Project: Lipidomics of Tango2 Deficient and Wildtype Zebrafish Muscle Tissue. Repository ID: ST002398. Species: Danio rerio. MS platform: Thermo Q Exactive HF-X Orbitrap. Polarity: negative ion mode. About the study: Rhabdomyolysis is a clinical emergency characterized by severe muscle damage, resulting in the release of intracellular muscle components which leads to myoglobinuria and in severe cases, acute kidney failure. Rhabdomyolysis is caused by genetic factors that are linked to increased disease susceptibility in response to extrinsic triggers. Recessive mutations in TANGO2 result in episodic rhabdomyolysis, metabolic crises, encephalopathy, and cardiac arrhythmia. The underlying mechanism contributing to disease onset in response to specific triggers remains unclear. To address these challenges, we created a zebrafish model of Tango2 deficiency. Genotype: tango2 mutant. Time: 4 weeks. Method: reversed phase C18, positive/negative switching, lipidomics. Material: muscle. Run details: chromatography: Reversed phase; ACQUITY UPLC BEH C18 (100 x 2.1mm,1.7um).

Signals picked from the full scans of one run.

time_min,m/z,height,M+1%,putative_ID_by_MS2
9.88,826.5630,9.8e7,50,
9.88,766.5419,4.6e7,46,
9.88,1570.0876,1.1e7,96,
9.88,1520.0732,7.8e6,102,
9.88,1608.1094,5.7e6,98,
9.88,1582.0882,5.3e6,113,
9.88,1558.1024,4.5e6,101,
9.90,864.5786,1.0e8,54,
9.90,776.5472,9.0e7,46,
9.90,852.5785,7.9e7,52,C47H83NO10P-
9.90,716.5257,4.9e7,43,
9.90,792.5575,3.3e7,50,
9.90,805.5611,2.2e7,28,
9.90,1465.0784,1.0e7,92,
9.90,1491.0955,8.9e6,92,
9.90,1596.1104,7.1e6,95,
9.90,818.5739,5.8e6,57,
9.90,1529.1386,4.9e6,70,
9.92,687.5465,1.6e8,42,
9.92,747.5681,1.4e8,43,
9.92,878.5935,1.3e7,57,
9.92,1479.1229,4.5e6,80,
9.92,1450.1448,4.4e6,92,
9.92,1567.1508,4.0e6,117,
9.92,1423.0697,3.7e6,81,
9.94,720.4994,6.4e7,48,
9.94,746.5155,3.0e7,48,
9.94,726.5106,1.6e7,40,
9.94,821.5366,1.1e7,46,
9.94,1027.8689,6.4e6,76,
9.96,722.6188,3.2e7,41,
9.96,782.6403,2.9e7,49,
9.96,750.5080,1.5e7,46,PE 37:5; C42H74NO8P [M-H]-
9.96,714.5545,1.4e7,37,
9.96,814.5421,1.2e7,64,
9.96,753.5439,7.8e6,-,
9.96,832.5534,3.7e6,44,
9.96,786.5686,3.7e6,53,
9.98,896.6053,1.8e7,54,
9.98,834.5690,6.9e6,-,C47H81NO9P-
9.98,784.5159,6.2e6,49,PS 36:3; C42H76NO10P [M-H]-
9.98,774.5469,3.5e6,-,
10.01,1534.1026,4.9e6,86,
10.01,699.4987,3.5e6,-,
10.05,802.5630,4.4e8,48,
10.05,742.5416,2.2e8,45,
10.05,1560.1255,3.6e7,91,
10.05,1592.0943,6.9e6,107,
10.05,1622.1412,3.8e6,120,
10.07,828.5788,2.2e8,53,
10.07,768.5571,1.0e8,50,C43H80NO8P [M-H]-
10.07,1586.1413,2.6e7,96,
10.07,911.5679,1.6e7,53,PI 40:5; C49H85O13P [M-H]-
10.07,1643.1168,1.2e7,101,
10.07,747.4966,1.2e7,57,
10.07,218.8683,4.5e6,-,
10.09,885.5525,4.5e8,53,
10.09,835.5353,7.6e7,32,
10.09,1522.0898,8.6e6,104,
10.09,1669.1315,8.1e6,91,
10.09,1612.1555,8.0e6,121,
10.09,1496.0743,5.4e6,84,
10.09,1618.1088,5.0e6,136,
10.11,738.5104,7.4e7,43,PE 36:4; C41H74NO8P [M-H]-
10.11,1548.1070,5.7e6,93,
10.11,1620.1554,4.5e6,104,
10.13,764.5224,5.9e7,49,
10.13,777.5305,3.6e7,-,
10.13,1594.1410,3.5e6,94,
10.15,836.5852,9.8e7,51,
10.15,776.5620,4.0e7,52,
10.15,862.6012,1.2e7,69,
10.15,688.4941,5.8e6,34,
10.17,834.5318,1.4e8,-,C46H78NO10P [M-H]-
10.17,852.5787,1.1e8,52,
10.17,792.5571,4.7e7,47,
10.17,698.5594,1.8e7,44,
10.17,840.5801,1.5e7,43,PC 37:4; C45H82NO8P [M+HCOO]-
10.17,744.5669,1.1e7,50,
10.17,780.5577,6.7e6,41,
10.17,867.5981,3.5e6,-,
10.19,411.3854,6.1e6,27,
10.21,878.5941,2.5e7,55,PC 40:6; C48H84NO8P [M+HCOO]-
10.21,734.5145,1.6e7,51,
10.21,701.5621,1.3e7,53,
10.21,761.5842,1.0e7,55,
10.21,808.5527,9.1e6,57,
10.23,861.5523,7.9e7,52,PI 36:2; C45H83O13P [M-H]-
10.23,725.5625,3.0e7,45,
10.23,785.5840,2.7e7,51,C43H82N2O8P-
10.23,752.5705,7.8e6,45,
10.23,728.5709,5.7e6,37,
10.23,1554.0920,5.4e6,114,
10.23,1580.1045,4.1e6,96,
10.23,1504.0788,4.0e6,90,
10.25,746.5154,3.2e8,52,
10.25,749.5843,2.3e7,47,SM 34:0;O2; C39H81N2O6P [M+HCOO]-
10.25,689.5620,2.2e7,43,
10.25,1530.0925,1.0e7,88,
10.25,554.5169,9.7e6,49,C34H68NO4-
10.25,1495.0372,4.9e6,67,
10.25,327.2337,4.5e6,23,
10.25,218.8683,4.0e6,-,
10.25,1521.0535,3.9e6,-,
10.25,1451.1005,3.6e6,87,
10.25,1466.0623,3.5e6,91,
10.25,600.5229,3.5e6,47,
10.27,772.5309,1.2e8,63,
10.27,776.5242,7.4e7,49,PE 39:6; C44H76NO8P [M-H]-
10.27,714.5100,5.5e7,44,PE 34:2; C39H74NO8P [M-H]-
10.27,797.6069,3.1e7,41,
10.27,764.5500,3.0e7,49,
10.27,704.5255,1.7e7,42,C38H76NO8P [M-H]-
10.27,1492.0783,4.2e6,93,
10.27,895.5734,4.0e6,59,
10.29,740.5258,1.2e8,45,
10.29,575.5400,6.8e7,39,
10.29,529.5342,6.4e7,36,
10.29,737.5855,1.4e7,38,
10.29,565.5109,9.0e6,36,
10.29,1524.1074,6.2e6,79,
10.29,574.5339,4.5e6,-,
10.29,1518.0938,4.4e6,99,
10.29,528.5283,4.4e6,-,
10.29,1498.0878,3.5e6,108,
10.31,790.5646,7.2e7,45,
10.31,730.5415,3.9e7,46,
10.31,437.4008,1.0e7,30,
10.31,1486.0886,4.5e6,95,
10.31,1574.1372,4.4e6,-,
10.31,1600.1576,3.5e6,-,
10.33,816.5794,8.0e7,49,PC 35:2; C43H82NO8P [M+HCOO]-
10.33,756.5570,3.9e7,44,C42H80NO8P [M-H]-
10.33,1548.1111,4.9e6,96,
10.35,1536.1091,7.3e6,93,
10.35,1510.0928,4.6e6,83,
10.38,764.5255,2.5e8,48,PE 38:5; C43H76NO8P [M-H]-
10.38,911.5680,1.6e7,52,PI 40:5; C49H85O13P [M-H]-
10.38,775.5482,9.4e6,-,
10.38,747.5002,7.4e6,-,PA 40:6; C43H73O8P [M-H]-
10.38,1530.0593,5.3e6,-,
10.38,760.5158,4.5e6,42,
10.38,858.5913,3.7e6,45,
10.40,812.5834,1.8e7,43,
10.40,850.6000,1.5e7,47,
10.40,838.5990,1.1e7,56,
10.40,810.5316,8.7e6,46,
10.40,752.5636,8.0e6,50,
10.40,884.6053,6.7e6,51,C48H87NO11P-
10.42,887.5679,4.6e7,48,PI 38:3; C47H85O13P [M-H]-
10.42,844.5899,7.5e6,55,
10.44,904.6102,2.0e7,60,
10.44,1598.1206,8.2e6,91,
10.44,1624.1450,5.8e6,95,
10.44,849.5517,4.7e6,-,
10.44,868.5629,4.2e6,46,
10.46,878.5943,3.0e8,54,
10.46,818.5735,1.2e8,52,
10.46,1712.1902,1.3e7,128,
10.46,591.5740,7.1e6,50,
10.46,1650.1766,3.9e6,128,
10.48,899.5682,9.9e6,51,PI 39:4; C48H85O13P [M-H]-
10.48,866.5943,9.8e6,49,
10.48,1543.1501,6.1e6,73,
10.48,1574.1221,5.3e6,116,
10.48,1594.1233,5.1e6,95,
10.48,795.5768,3.6e6,-,
10.50,740.5260,1.0e8,45,
10.50,709.5541,6.9e7,45,
10.50,842.5949,7.5e6,55,
10.50,708.5481,4.4e6,-,
10.52,760.5313,1.0e8,55,
10.52,722.5154,5.9e7,42,C41H74NO7P [M-H]-
10.52,748.5314,5.7e7,44,
10.52,752.5258,2.5e7,44,
10.52,906.6231,7.3e6,54,
10.52,568.5328,5.2e6,41,
10.52,871.5731,4.1e6,-,
10.54,728.5263,2.2e7,46,PE 35:2; C40H76NO8P [M-H]-
10.54,702.5107,6.2e6,42,
10.54,776.5612,3.5e6,31,
10.56,788.5838,1.2e7,49,
10.56,728.5628,6.4e6,42,
10.56,814.5981,3.5e6,52,
10.58,872.6065,1.5e7,52,
10.58,786.5313,9.9e6,46,PS 36:2; C42H78NO10P [M-H]-
10.58,812.5839,7.2e6,57,
10.58,770.5360,4.7e6,55,
10.60,898.6211,2.6e7,53,
10.60,796.5516,7.2e6,51,
10.62,816.5553,2.2e7,60,
10.62,838.5989,1.6e7,51,
10.62,858.5307,3.9e6,81,
10.64,1582.0880,2.4e7,104,
10.64,701.5136,4.0e6,-,*OCC(COP(=O)(O)OCC)O* with * = 2 chains; 34:1 in total; C39H75O8P [M-H]-
10.66,790.5417,7.4e8,51,
10.66,778.5633,2.2e8,49,
10.66,718.5414,1.1e8,45,
10.66,1524.1047,4.7e7,100,
10.66,1576.1366,1.2e7,115,
10.66,1512.1259,1.0e7,87,
10.66,218.8663,4.8e6,-,
10.66,327.2336,3.8e6,25,
10.69,1550.1203,8.7e7,99,
10.69,1538.1414,4.7e7,86,
10.69,480.3109,4.1e6,-,
10.71,804.5785,7.8e8,48,
10.71,744.5572,3.7e8,44,
10.71,1564.1572,9.9e7,99,
10.71,854.5942,2.3e7,53,C47H85NO10P-
10.71,794.5728,9.2e6,47,
10.71,281.2492,6.0e6,21,
10.71,1614.1743,5.4e6,89,
10.71,745.5070,5.2e6,-,
10.71,698.5141,5.1e6,-,
10.71,218.8620,3.9e6,-,
10.73,1590.1723,2.7e7,101,
10.75,582.5119,3.3e7,39,
10.75,536.5062,2.8e7,42,
10.75,572.4830,3.7e6,47,
10.77,736.5312,1.5e7,49,
10.77,762.5462,1.4e7,50,
10.77,1508.1097,8.7e6,85,
10.79,748.5310,7.8e7,46,
10.79,715.5781,1.3e7,41,
10.79,775.5999,1.0e7,49,SM 36:1;O2; C41H83N2O6P [M+HCOO]-
10.79,1534.1251,4.6e6,96,
10.81,810.5680,6.1e7,50,
10.81,784.5522,4.3e7,49,
10.81,856.6099,2.8e7,49,
10.81,796.5885,1.2e7,50,C45H84NO8P [M-H]-
10.81,1570.1462,4.7e6,94,
10.83,830.5943,2.1e8,48,
10.83,770.5729,9.9e7,50,
10.83,863.5676,2.8e7,54,
10.83,837.5502,1.2e7,-,
10.83,1616.1873,8.9e6,88,
10.83,892.6097,5.1e6,51,PC 41:6; C49H86NO8P [M+HCOO]-
10.83,1596.1610,4.0e6,91,
10.83,820.5630,3.6e6,-,
10.85,754.5418,4.2e6,53,PE 37:3; C42H78NO8P [M-H]-
10.88,793.5607,1.6e7,31,
10.88,1552.1366,1.2e7,93,
10.88,1528.1352,8.6e6,78,
10.88,1502.1208,6.2e6,103,
10.88,1578.1638,4.7e6,101,
10.90,766.5414,3.0e8,48,
10.90,690.5099,6.6e6,44,PE 32:0; C37H74NO8P [M-H]-
10.90,1534.0892,6.3e6,79,
10.90,1484.0740,6.1e6,81,
10.90,724.5311,6.1e6,47,
10.90,1514.1191,5.9e6,97,
10.90,1526.1218,3.6e6,97,
10.92,742.5417,1.9e8,47,
10.92,716.5258,1.4e8,43,PE 34:1; C39H76NO8P [M-H]-
10.92,732.5572,3.0e7,43,
10.92,864.6150,2.3e7,55,
10.92,1540.1385,1.1e7,93,
10.92,1510.0884,7.3e6,87,
10.94,792.5800,4.7e7,47,
10.94,1516.1353,1.3e7,91,
10.94,1490.1211,1.1e7,85,
10.94,1566.1664,4.6e6,104,
10.94,281.2491,4.6e6,19,
10.94,712.5310,4.1e6,-,
10.96,818.5944,1.7e8,50,
10.96,758.5728,8.9e7,45,C42H82NO8P [M-H]-
10.96,1592.1881,6.5e6,89,
10.96,853.6488,5.4e6,54,
10.96,793.6261,5.1e6,55,
10.98,1034.6887,1.9e7,66,
10.98,880.6099,1.8e7,53,
10.98,974.6669,5.4e6,65,
11.00,620.5277,1.2e7,45,
11.00,574.5220,1.1e7,46,
11.00,581.5279,5.4e6,37,
11.00,800.5632,5.4e6,62,
11.00,1534.1249,4.3e6,88,
11.02,774.5467,3.9e8,52,
11.02,584.5277,8.6e6,40,
11.02,538.5219,8.1e6,37,
11.02,596.5276,6.5e6,39,
11.02,550.5218,5.6e6,45,
11.02,842.5328,4.4e6,43,
11.04,762.5459,1.2e7,57,C44H77NO7P-
11.04,1548.1413,9.7e6,101,
11.04,798.5669,9.5e6,-,
11.04,1519.0933,6.5e6,53,
11.04,686.5152,4.4e6,30,C38H74NO7P [M-H]-
11.04,1137.7669,4.3e6,71,
11.04,1522.1238,3.8e6,85,
11.06,750.5473,1.7e7,43,
11.08,439.4167,3.5e7,29,
11.08,788.5851,8.0e6,57,
11.08,728.5624,5.1e6,41,
11.15,776.5622,1.2e8,49,C45H79NO7P-
11.15,730.5423,3.2e7,44,PE 35:1; C40H78NO8P [M-H]-
11.15,465.4324,6.3e6,30,
11.15,932.6411,3.7e6,65,
11.15,789.6181,3.4e6,-,
11.17,792.5574,1.8e8,49,PE 40:5; C45H80NO8P [M-H]-
11.17,790.6006,5.4e7,51,
11.17,730.5793,2.8e7,48,C41H82NO7P [M-H]-
11.17,764.5854,1.6e7,49,
11.17,904.6215,1.0e7,56,
11.17,704.5619,9.7e6,43,
11.17,816.6150,7.4e6,51,C44H86NO7P [M+HCOO]-
11.17,840.6154,6.3e6,47,
11.17,1538.1569,5.1e6,93,
11.17,756.5967,4.2e6,49,
11.19,860.5449,3.7e6,53,
11.21,768.5575,7.5e7,51,PE 38:3; C43H80NO8P [M-H]-
11.21,844.6107,1.2e7,50,PC 37:2; C45H86NO8P [M+HCOO]-
11.21,784.5890,5.8e6,48,
11.21,838.5570,4.0e6,40,
11.23,878.6048,1.4e7,54,
11.23,788.6263,4.5e6,-,
11.25,633.6212,1.2e7,43,
11.25,780.5573,1.1e7,55,
11.25,756.5577,6.4e6,53,PE 37:2; C42H80NO8P [M-H]-
11.27,750.5469,6.9e7,49,
11.27,888.6267,3.0e7,55,
11.27,1261.8185,5.4e6,69,
11.29,764.5615,5.8e6,45,C44H80NO7P [M-H]-
11.29,1295.8251,3.7e6,69,
11.32,700.5309,4.7e7,46,C39H76NO7P [M-H]-
11.32,862.6110,1.3e7,52,
11.32,798.5676,1.2e7,51,
11.32,663.6319,4.8e6,46,
11.34,1235.8028,4.3e6,70,
11.36,1151.7822,6.3e6,58,
11.36,712.5311,4.0e6,41,
11.38,858.6257,2.8e7,47,PC 38:2; C46H88NO8P [M+HCOO]-
11.38,818.5720,1.7e7,53,PE 42:6; C47H82NO8P [M-H]-
11.38,798.6046,1.1e7,58,
11.40,806.5944,1.1e8,45,
11.40,746.5728,5.1e7,50,
11.40,782.5729,1.1e7,52,
11.40,804.6168,7.1e6,50,
11.42,832.6101,4.2e8,51,
11.42,772.5885,2.1e8,47,C43H84NO8P [M-H]-
11.42,1620.2191,3.0e7,110,
11.42,726.5467,2.0e7,47,C41H78NO7P [M-H]-
11.42,1594.2036,1.5e7,97,
11.42,822.5805,7.0e6,65,
11.42,849.6003,3.5e6,54,
11.44,829.6468,1.8e7,52,SM 40:2;O2; C45H89N2O6P [M+HCOO]-
11.44,769.6252,1.7e7,-,
11.44,802.6436,7.7e6,-,
11.44,900.5967,4.0e6,48,
11.47,802.5785,5.4e6,55,
11.47,1591.2477,3.4e6,101,
11.49,1036.7042,6.5e6,71,
11.49,838.6010,5.2e6,52,
11.49,1600.1938,4.9e6,113,
11.51,812.5839,1.0e8,51,
11.51,803.6308,5.1e7,49,SM 38:1;O2; C43H87N2O6P [M+HCOO]-
11.51,743.6096,4.8e7,44,
11.51,855.6626,2.1e7,56,SM 42:3;O2; C47H91N2O6P [M+HCOO]-
11.51,795.6410,1.9e7,57,
11.51,770.6237,1.1e7,48,
11.51,884.6391,5.7e6,60,PC 40:3; C48H90NO8P [M+HCOO]-
11.51,688.5303,4.2e6,40,C38H76NO7P [M-H]-
11.53,776.5625,4.8e7,51,C45H80NO7P [M-H]-
11.53,714.5466,1.9e7,44,C40H78NO7P [M-H]-
11.53,610.5433,1.3e7,41,
11.53,564.5376,1.1e7,40,
11.53,892.6197,6.6e6,40,
11.57,1002.6989,3.1e7,67,C61H97NO8P-
11.57,770.5734,2.1e7,42,
11.57,752.5625,7.4e6,51,
11.59,1062.7205,1.2e8,70,C63H101NO10P-
11.59,718.5412,8.4e6,43,PE 34:0; C39H78NO8P [M-H]-
11.59,1762.2774,8.2e6,113,
11.59,789.5507,4.8e6,-,
11.59,1052.6912,3.5e6,85,
11.61,744.5574,2.6e8,46,
11.61,820.6120,8.8e6,-,
11.61,1490.1206,7.4e6,91,
11.61,812.5454,6.2e6,41,
11.61,760.5885,3.9e6,51,C42H84NO8P [M-H]-
11.61,796.5759,3.7e6,-,
11.64,876.6257,6.0e6,54,
11.66,867.6624,1.8e7,54,
11.66,807.6414,1.4e7,54,
11.66,843.6630,8.1e6,54,SM 41:2;O2; C46H91N2O6P [M+HCOO]-
11.66,783.6408,8.1e6,-,
11.66,1165.7989,4.3e6,63,
11.68,788.5483,1.0e7,-,
11.70,802.5787,1.1e7,48,
11.70,1117.7765,6.3e6,61,
11.72,817.6479,2.7e7,48,SM 39:1;O2; C44H89N2O6P [M+HCOO]-
11.72,757.6255,2.6e7,46,
11.72,841.6469,1.1e7,42,C47H90N2O8P-
11.72,609.5593,1.0e7,37,
11.72,781.6255,9.2e6,50,
11.72,943.6507,3.6e6,60,
11.72,875.6891,3.5e6,47,
11.74,778.5786,1.6e7,52,C45H81NO7P-
11.74,846.6268,1.2e7,57,PC 37:1; C45H88NO8P [M+HCOO]-
